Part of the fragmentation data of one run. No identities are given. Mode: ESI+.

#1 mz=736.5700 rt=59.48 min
"186.0769","11"
"185.0762","25"
"184.0726","100"
"124.9994","3"

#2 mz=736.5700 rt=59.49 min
"612.5898","22"
"185.9875","11"
"184.9751","29"
"183.9769","100"

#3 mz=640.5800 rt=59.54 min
"622.6229","7"
"605.5360","13"
"530.9669","4"
"367.2852","7"
"363.2068","4"
"343.3124","5"
"342.3043","8"
"341.2686","6"
"338.2739","7"
"313.2994","28"
"312.2965","93"
"311.2932","72"
"310.1053","4"
"308.2975","6"
"285.2686","19"
"284.2652","77"
"283.2619","100"
"278.3159","5"
"251.0186","4"
"226.7564","5"
"100.1114","8"

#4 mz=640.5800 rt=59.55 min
"640.5779","12"
"623.5503","42"
"622.6683","9"
"621.6664","3"
"605.5678","100"
"604.7811","4"
"577.5748","3"
"367.3408","3"
"343.2717","37"
"342.2733","51"
"341.2733","26"
"339.2252","21"
"338.2635","29"
"337.3408","13"
"313.2927","4"
"312.2754","29"
"311.2474","24"
"285.2684","4"
"284.1928","23"
"283.2174","26"

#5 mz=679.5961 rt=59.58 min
"662.4994","64"
"661.5498","100"
"644.6344","13"
"634.4492","20"
"623.4542","61"
"622.5303","4"
"621.4711","3"
"619.5390","6"
"616.6773","5"
"607.4434","4"
"605.4944","9"
"581.4987","3"
"574.5731","25"
"573.6136","6"
"567.3910","22"
"547.4821","3"
"538.7277","4"
"511.1654","4"
"406.2977","20"
"405.2141","12"
"384.3314","15"
"383.3322","12"
"184.0792","7"

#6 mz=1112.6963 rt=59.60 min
"955.5148","20"
"899.4526","58"
"843.3904","100"
"787.3273","57"
"731.2656","16"

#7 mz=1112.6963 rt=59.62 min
"1067.6698","69"
"1012.4296","4"
"1011.5908","100"
"955.5605","48"
"899.5293","8"

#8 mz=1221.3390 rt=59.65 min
"1204.2350","15"
"1187.2759","100"
"1185.4526","4"
"1171.3043","6"
"1170.3738","25"
"1060.6189","10"
"754.5978","4"
"640.7191","16"
"503.4599","20"
"430.2963","11"
"429.1646","37"
"371.2216","4"

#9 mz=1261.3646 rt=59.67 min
"1244.8379","100"
"1243.8721","11"
"1229.9232","57"
"1055.7135","12"
"1005.7157","15"
"984.4841","24"
"972.3701","16"
"970.9822","27"
"956.6300","43"
"954.9121","4"
"933.7562","47"
"885.6259","14"
"814.8342","14"
"768.7170","16"
"668.3964","7"
"636.2393","28"
"630.7599","12"
"604.6029","19"
"325.3082","13"

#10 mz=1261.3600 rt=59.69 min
"1261.3615","29"
"1243.8079","100"
"1229.9048","9"
"1217.1429","4"
"1182.4625","7"
"1136.6709","4"
"1105.1224","6"
"1092.8223","13"
"1011.7947","9"
"968.9202","4"
"954.8418","11"
"899.6060","14"
"814.9073","3"
"811.8168","6"
"803.6086","12"
"757.6790","5"
"670.8444","14"
"635.3861","13"
"634.4305","3"
"604.2889","7"
"528.9733","17"
"280.8664","8"

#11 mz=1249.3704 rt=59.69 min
"1206.1396","7"
"1190.1003","15"
"1187.4165","52"
"1186.6823","54"
"1156.9119","11"
"1150.1490","16"
"1111.6809","15"
"949.2125","15"
"520.0533","10"
"519.2408","8"
"505.1471","22"
"504.5416","8"
"503.0785","9"
"447.0971","7"
"445.1871","28"
"431.1249","32"
"430.2681","16"
"429.0099","100"
"372.0334","11"
"357.0213","17"
"356.0730","19"
"355.0488","53"
"342.0655","29"
"340.9794","27"
"326.8859","26"
"325.0035","15"
"282.0676","21"
"281.2939","15"

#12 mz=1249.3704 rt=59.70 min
"1186.3755","75"
"1185.2335","11"
"1170.3466","10"
"1060.6442","7"
"964.4166","14"
"868.1997","11"
"810.8710","15"
"742.3828","14"
"675.3207","15"
"652.4921","13"
"504.0387","20"
"503.1793","39"
"502.3547","10"
"446.1458","9"
"445.1722","22"
"430.0266","28"
"429.0832","82"
"371.2144","25"
"370.3348","7"
"356.1296","24"
"355.0509","100"
"341.0502","20"
"331.2516","10"
"328.0225","10"
"326.9326","6"
"282.1070","11"
"281.1168","25"
"265.0480","11"

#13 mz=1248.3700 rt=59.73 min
"1189.9078","5"
"1185.3326","33"
"1113.7483","4"
"1063.3235","7"
"1032.7899","6"
"1015.9314","4"
"983.6195","6"
"875.0042","9"
"778.8132","4"
"754.7651","4"
"503.1555","33"
"461.5355","5"
"445.2525","22"
"443.3635","3"
"429.1805","100"
"413.3232","5"
"371.1389","12"
"355.0984","52"
"345.0481","5"
"341.0426","12"
"326.6954","9"
"325.1314","6"
"281.0587","25"
"266.9809","17"

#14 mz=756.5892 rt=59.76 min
"738.7323","26"
"697.5499","100"
"615.6818","8"
"573.5724","13"
"420.3763","54"
"418.3686","7"
"393.3809","10"
"392.3366","49"
"390.9797","5"
"390.3279","74"
"367.3868","20"
"365.3444","15"
"364.3312","18"
"337.3065","11"

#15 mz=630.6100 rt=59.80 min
"630.6138","6"
"612.6241","100"
"611.6460","92"
"600.6747","14"
"599.6558","12"
"282.2352","4"
"281.2165","4"
"280.2388","4"
"266.2399","7"
"265.2379","24"
"264.2441","29"
"263.2372","31"
"262.2324","29"

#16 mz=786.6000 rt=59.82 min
"768.7029","6"
"727.5514","38"
"726.5610","75"
"725.5828","7"
"645.6847","5"
"624.6812","6"
"603.5620","5"
"602.5748","10"
"601.6290","3"
"185.0202","5"
"184.0295","100"

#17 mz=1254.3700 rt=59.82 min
"1236.2233","57"
"1222.0609","18"
"1191.1445","100"
"1144.9980","15"
"1094.2406","15"
"1051.9119","17"
"865.6281","36"
"821.7443","31"
"818.8616","18"
"801.3943","19"
"788.5540","11"
"774.6311","14"
"729.2444","13"
"513.6056","13"
"506.5150","20"
"505.2823","69"
"504.1448","31"
"503.3552","17"
"446.1399","14"
"432.0876","25"
"429.2808","30"
"417.1275","13"
"375.0970","30"
"357.1611","45"
"356.1098","22"
"281.1749","14"
"268.8901","18"
"268.0873","16"

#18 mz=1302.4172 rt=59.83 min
"1286.6384","10"
"1271.9696","8"
"1260.1293","5"
"1243.6163","24"
"1183.2256","7"
"1181.1304","6"
"1171.7405","4"
"1097.5879","5"
"1012.6576","6"
"1011.8882","3"
"998.3672","7"
"996.8839","100"
"995.7512","11"
"995.0500","13"
"834.7148","5"
"820.5043","6"
"496.3260","5"
"359.1020","5"

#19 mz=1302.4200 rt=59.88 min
"1286.0330","9"
"1284.9829","9"
"1284.1172","38"
"1271.2590","11"
"1258.1134","16"
"1246.8948","14"
"1243.9387","20"
"1215.1416","12"
"1213.1272","6"
"1194.2240","11"
"1125.2554","10"
"1095.1984","11"
"1086.8756","6"
"1055.9746","9"
"1015.7634","8"
"1011.1459","4"
"995.8312","43"
"994.8339","100"
"942.7817","5"
"925.9484","8"
"919.0237","9"
"810.7847","5"
"806.6394","5"
"703.7559","6"
"653.5654","6"
"592.3618","4"
"530.6512","7"
"516.3375","14"

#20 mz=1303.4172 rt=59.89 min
"1287.4576","13"
"1259.9199","5"
"1243.3793","17"
"1218.2289","7"
"1053.1405","23"
"1014.9825","11"
"998.8608","89"
"997.8768","100"
"996.8999","9"
"836.5024","41"
"804.6444","25"
"751.7999","22"
"746.5160","16"
"663.3711","10"
"653.9255","9"
"650.0281","20"
"588.1886","9"
"552.2593","10"

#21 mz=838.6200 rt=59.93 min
"791.6527","6"
"780.6427","4"
"779.6370","31"
"778.6542","85"
"777.6508","7"
"756.6310","7"
"655.5890","4"
"654.5989","12"
"653.6143","100"
"652.8505","8"
"183.9882","43"

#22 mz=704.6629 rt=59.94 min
"704.6597","10"
"687.6085","23"
"686.5955","37"
"599.5461","12"
"563.5547","23"
"409.2737","8"
"405.2638","5"
"392.2865","100"
"366.2156","10"
"365.2597","15"
"364.2479","20"
"341.2903","5"
"340.3272","4"
"313.2435","19"
"185.0323","4"
"183.9481","31"

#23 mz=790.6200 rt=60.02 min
"747.5802","6"
"649.6104","12"
"605.5935","100"
"185.9785","6"
"184.9955","19"
"184.0323","64"

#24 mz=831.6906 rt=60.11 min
"813.6975","17"
"812.7565","4"
"788.6252","12"
"787.6427","13"
"773.5479","10"
"772.5947","12"
"771.5192","6"
"690.7036","4"
"689.6439","3"
"669.6521","5"
"447.3680","7"
"446.4111","9"
"183.9693","100"

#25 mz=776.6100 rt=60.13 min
"758.6554","7"
"733.5784","4"
"653.4551","5"
"652.6740","100"
"635.6776","23"
"634.7090","3"
"392.3261","25"
"385.3054","10"
"184.0616","30"

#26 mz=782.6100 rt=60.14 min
"723.4730","6"
"641.5841","22"
"599.4965","14"
"577.5146","5"
"419.3503","16"
"393.3343","11"
"392.2908","5"
"391.3185","22"
"390.3073","7"
"389.3037","4"
"364.2595","3"
"362.2759","4"
"337.2723","9"
"184.0725","100"
"146.9813","12"

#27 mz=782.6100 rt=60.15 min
"764.6378","11"
"723.5723","32"
"722.6188","9"
"642.2924","4"
"641.6300","100"
"599.6625","4"
"446.3445","8"
"422.3541","4"
"421.3436","8"
"420.3699","5"
"419.3892","6"
"394.3292","3"
"393.3113","10"
"392.3205","20"
"391.3554","8"
"390.3008","11"
"364.2709","10"
"184.0263","7"

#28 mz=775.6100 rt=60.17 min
"732.4972","5"
"651.5859","11"
"634.5195","5"
"185.0762","10"
"184.0724","100"
"164.0075","5"
"120.9656","5"

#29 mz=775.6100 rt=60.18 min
"775.6061","8"
"757.6740","8"
"732.5356","12"
"731.5403","9"
"651.6210","11"
"650.6528","9"
"634.6364","100"
"633.6035","10"
"184.9710","6"
"183.9835","54"

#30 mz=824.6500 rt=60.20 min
"780.6625","4"
"765.6648","39"
"764.7091","50"
"763.7340","4"
"684.3370","4"
"683.6633","100"
"682.8566","5"
"641.6537","4"
"184.0391","67"

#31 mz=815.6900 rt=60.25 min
"797.7562","16"
"796.7131","14"
"186.0931","4"
"185.0171","22"
"184.0476","100"

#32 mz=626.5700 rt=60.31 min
"610.4625","3"
"609.5865","99"
"608.6401","49"
"607.6155","8"
"591.6098","100"
"590.6323","4"
"581.5569","6"
"563.4255","10"
"527.2350","4"
"353.3049","10"
"341.3781","11"
"340.3064","3"
"339.3370","53"
"327.9616","4"
"327.2775","58"
"325.2458","6"
"313.2587","14"
"278.2892","4"

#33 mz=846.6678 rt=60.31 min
"846.6772","16"
"787.5568","10"
"705.5762","11"
"663.5664","7"
"641.5829","4"
"184.0724","100"
"164.0077","4"
"146.9812","10"
"124.9993","3"
"120.9657","4"

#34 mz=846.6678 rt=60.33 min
"837.3481","11"
"828.6331","8"
"817.0220","3"
"803.5758","24"
"801.7592","4"
"788.5710","4"
"787.5916","100"
"786.6892","3"
"705.6143","27"
"663.6908","4"
"661.6610","32"
"631.6694","3"
"531.1624","3"
"183.9540","11"

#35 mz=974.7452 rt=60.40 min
"957.7694","20"
"956.8391","100"
"940.0845","4"
"930.4952","4"
"929.7899","10"
"918.6464","7"
"916.6644","6"
"914.7798","5"
"912.0208","11"
"898.8777","7"
"893.7766","7"
"889.8098","6"
"841.8615","4"
"836.8295","8"
"835.6426","6"
"812.7158","12"
"810.5980","4"
"794.8169","4"
"791.6775","4"
"742.7781","4"
"688.8715","4"
"673.4603","5"
"632.7754","23"
"631.7511","5"
"615.8514","3"
"614.5371","4"
"577.7408","5"
"521.2982","4"

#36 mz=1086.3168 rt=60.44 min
"1068.9918","4"
"1068.0164","12"
"1051.3387","38"
"1037.3887","100"
"1036.6095","38"
"1027.1882","3"
"1024.2035","4"
"1021.3156","7"
"799.1018","6"
"782.9685","4"
"577.2726","5"
"519.1923","3"
"503.2163","50"
"461.2758","3"
"459.2910","7"
"445.0340","22"
"429.1273","49"
"415.1476","5"
"371.1743","14"
"355.9380","4"
"355.0601","78"
"341.0037","14"
"325.0559","4"
"295.0630","3"
"282.1634","3"
"281.0438","43"
"266.9848","5"
"265.0484","5"

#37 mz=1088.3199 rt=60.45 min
"1070.1271","3"
"1053.4397","28"
"1039.2664","100"
"1037.6580","4"
"1023.2860","4"
"1007.0973","4"
"831.2241","4"
"729.7469","4"
"579.1993","5"
"505.2039","11"
"504.2704","13"
"503.0977","16"
"447.2030","7"
"446.4290","4"
"445.1846","4"
"431.0791","16"
"430.1423","7"
"429.0478","23"
"371.1393","4"
"357.0557","9"
"356.1153","20"
"355.0151","28"
"343.1208","4"
"341.0342","12"
"283.1349","5"
"282.0624","3"
"281.0500","17"
"268.9076","5"

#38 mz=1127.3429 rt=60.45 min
"1110.9686","30"
"1101.7253","12"
"1095.8888","8"
"1092.7271","13"
"1070.9108","9"
"1069.0609","8"
"1049.0549","14"
"1046.7869","8"
"1026.7678","9"
"1011.7220","11"
"986.9812","8"
"984.5411","11"
"953.9730","8"
"913.5922","12"
"835.7278","9"
"745.9464","8"
"550.9619","5"
"537.5979","14"
"503.2311","4"
"501.4488","9"
"499.3539","17"
"498.4012","100"
"446.3277","4"
"429.1088","8"
"425.4310","6"
"421.3199","10"
"349.3802","6"
"282.1444","6"

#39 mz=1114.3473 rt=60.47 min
"1097.1284","17"
"1070.5128","13"
"1069.8748","35"
"1069.1757","6"
"1053.2382","5"
"1052.2667","36"
"1038.8882","9"
"1038.0465","45"
"578.2427","7"
"577.2671","13"
"519.1505","12"
"504.1337","30"
"503.2827","32"
"446.2728","6"
"445.2072","12"
"430.1328","39"
"429.0694","62"
"371.9981","7"
"371.1609","13"
"356.1123","40"
"355.0456","100"
"342.1571","10"
"341.0555","16"
"324.9436","10"
"282.0497","13"
"281.0878","39"
"267.0458","6"
"265.1094","6"

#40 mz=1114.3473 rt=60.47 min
"1069.7091","14"
"1068.7006","100"
"1051.2725","12"
"1037.2515","23"
"1036.1780","4"
"577.2126","6"
"519.1428","3"
"503.8145","3"
"503.1124","34"
"445.1880","12"
"429.1068","36"
"371.2872","7"
"355.0669","47"
"341.0628","13"
"325.0011","3"
"281.1093","23"
"267.0448","5"
"250.8799","4"

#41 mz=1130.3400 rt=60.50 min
"1112.0317","33"
"1086.9004","100"
"1055.9735","29"
"1025.3868","48"
"1023.9050","47"
"1014.1702","10"
"1008.4667","23"
"968.9153","18"
"943.8700","54"
"913.0470","36"
"888.7261","14"
"883.8058","39"
"874.8173","36"
"874.0302","23"
"867.8231","22"
"818.7810","51"
"757.4178","46"
"712.7897","26"
"522.0394","21"
"502.4566","44"
"498.5070","23"
"481.2099","40"
"476.3109","33"
"431.0402","8"
"340.8527","9"

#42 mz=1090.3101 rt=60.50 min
"1081.5406","4"
"1073.9703","6"
"1055.3787","40"
"1041.2642","100"
"1040.1810","12"
"817.1768","5"
"799.8896","3"
"785.4297","5"
"652.9918","7"
"578.3242","4"
"507.0892","5"
"505.2199","20"
"503.2963","8"
"432.0807","5"
"431.1168","18"
"430.1459","10"
"429.1285","15"
"417.1811","6"
"371.2336","5"
"358.1554","6"
"357.0761","16"
"356.1224","10"
"355.1169","14"
"327.0889","8"
"283.1439","6"
"282.0483","10"
"281.0414","14"
"267.9979","4"

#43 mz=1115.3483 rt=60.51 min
"1099.3817","19"
"1054.3816","67"
"1040.4669","68"
"1039.7493","37"
"1038.7511","22"
"578.1824","16"
"505.2273","23"
"504.1906","30"
"503.3445","28"
"446.2317","18"
"432.2723","28"
"431.1384","34"
"430.1346","57"
"429.1561","31"
"372.1798","31"
"371.1937","31"
"358.0444","18"
"357.1262","56"
"356.1273","88"
"355.1458","100"
"342.9811","22"
"342.0141","15"
"341.0986","16"
"283.1603","22"
"282.0325","27"
"281.1012","39"
"267.0716","20"
"251.0377","26"

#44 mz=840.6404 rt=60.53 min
"810.9032","4"
"781.6934","5"
"780.7004","14"
"779.8051","4"
"656.4542","4"
"655.6504","100"
"654.8687","3"
"184.0289","56"

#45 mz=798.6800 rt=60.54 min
"780.7242","100"
"780.0479","5"
"756.4604","5"
"755.4701","15"
"740.6016","6"
"739.6023","53"
"738.5415","4"
"657.6105","87"
"656.7148","5"
"636.7100","5"
"618.6746","14"
"615.6862","6"
"613.6509","7"
"183.9946","48"

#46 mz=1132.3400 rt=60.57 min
"1114.9114","36"
"1114.0249","94"
"1100.4119","35"
"1097.0577","26"
"1071.8910","85"
"1055.8888","45"
"1014.8577","90"
"1009.0747","56"
"970.8391","57"
"969.8402","54"
"967.7238","36"
"944.9033","49"
"888.9484","55"
"858.8752","53"
"852.8170","56"
"838.1102","43"
"810.7773","27"
"747.3265","100"
"729.3762","30"
"678.7541","33"
"654.8123","56"
"646.7963","70"
"628.8606","64"
"605.5364","73"
"603.5305","29"
"506.4243","35"
"357.0965","35"
"264.7517","45"

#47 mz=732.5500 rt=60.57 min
"714.6422","7"
"677.3206","3"
"676.2733","15"
"591.6000","63"
"394.3169","7"
"393.3155","11"
"392.3065","5"
"366.2377","4"
"365.2769","6"
"364.2706","4"
"340.3912","3"
"184.0054","100"

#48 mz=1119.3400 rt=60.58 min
"1101.3650","10"
"1084.3013","10"
"1060.0336","22"
"1056.0983","20"
"1042.2477","44"
"1041.1758","12"
"957.9204","22"
"956.8955","49"
"795.0525","9"
"633.7340","69"
"632.7231","100"
"616.6520","15"
"615.6595","34"
"614.8018","73"
"614.1604","12"
"513.6207","9"
"506.2946","12"
"505.2418","23"
"448.2137","10"
"447.2528","12"
"432.0904","15"
"431.2719","10"
"357.3181","23"
"356.1609","13"
"355.2047","33"
"283.1205","20"
"282.0501","15"
"264.2771","44"

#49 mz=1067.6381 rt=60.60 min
"1011.5771","13"
"955.5154","86"
"899.4532","99"
"843.3909","100"
"787.3278","23"

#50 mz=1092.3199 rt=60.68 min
"947.9883","61"
"897.0977","52"
"697.4705","51"
"626.5687","61"
"521.6760","47"
"426.4099","49"
"318.3235","49"
"270.2225","41"
"264.8860","56"
"264.2674","100"
"231.1344","55"
"225.9989","46"
"130.8368","39"
"98.1211","45"

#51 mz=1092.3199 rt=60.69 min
"1073.9944","100"
"1057.1505","44"
"1043.4551","81"
"1042.5865","99"

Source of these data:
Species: Mus musculus
MS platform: LTQ Orbitrap Velos
Method: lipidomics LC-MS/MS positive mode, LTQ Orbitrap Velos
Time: 4 days
Material: lung
Data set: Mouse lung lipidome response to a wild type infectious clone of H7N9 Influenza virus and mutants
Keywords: omics, lipidomics, H7N9
